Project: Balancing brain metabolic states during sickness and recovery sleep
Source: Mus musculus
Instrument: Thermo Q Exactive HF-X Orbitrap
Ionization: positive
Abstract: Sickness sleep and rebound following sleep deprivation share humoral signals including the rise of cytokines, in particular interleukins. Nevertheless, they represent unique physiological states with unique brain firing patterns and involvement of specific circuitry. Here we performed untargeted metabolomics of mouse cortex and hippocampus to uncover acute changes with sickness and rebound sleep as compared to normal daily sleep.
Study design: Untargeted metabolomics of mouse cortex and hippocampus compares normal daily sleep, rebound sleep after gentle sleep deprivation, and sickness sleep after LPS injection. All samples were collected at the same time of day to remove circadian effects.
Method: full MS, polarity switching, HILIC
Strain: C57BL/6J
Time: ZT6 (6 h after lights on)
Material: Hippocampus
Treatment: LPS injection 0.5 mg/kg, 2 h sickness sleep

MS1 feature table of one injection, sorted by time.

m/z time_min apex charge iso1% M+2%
305.0270 9.93 5.6e5 - - -
422.9780 9.93 4.7e5 - - -
459.0087 9.93 4.4e5 - - -
299.9697 9.93 4.1e5 - - -
687.0053 9.93 3.3e5 - - -
545.9863 9.94 1.6e6 - - -
247.1286 9.94 1.4e6 1 9 -
164.0082 9.94 9.4e5 - - -
379.9359 9.94 4.8e5 - - -
372.0449 9.94 2.9e5 - - -
502.9442 9.96 2.4e6 - - -
193.9977 9.96 1.7e6 - - -
317.9899 9.96 9.3e5 - - -
459.9021 9.98 5.1e6 1 4 2
116.0107 9.98 3.0e6 - - -
142.0297 9.98 5.7e5 - - -
240.0030 9.98 4.4e5 - - -
443.9423 9.98 4.0e5 - - -
149.0596 9.98 3.9e5 - - -
146.9803 9.98 3.7e5 - - -
98.9920 10.00 2.9e5 - - -
679.8013 10.00 2.9e5 - - -
135.1015 10.02 3.2e6 - - -
294.9377 10.02 5.8e5 - - -
335.0733 10.04 1.4e6 1 10 -
97.0284 10.06 2.1e6 - - -
81.0335 10.06 1.4e6 - - -
181.0706 10.06 5.0e5 - - -
325.0619 10.06 4.9e5 - - -
248.0528 10.06 4.1e5 - - -
118.0862 10.07 6.4e6 - - -
128.1069 10.07 3.1e6 - - -
338.0759 10.07 2.5e6 1 9 -
400.9001 10.07 1.3e6 - - -
274.9477 10.07 1.0e6 - - -
144.9821 10.07 9.0e5 - - -
193.9977 10.09 2.6e6 - - -
433.8863 10.09 7.4e5 - - -
514.8368 10.09 5.9e5 - - -
636.7591 10.09 5.0e5 - - -
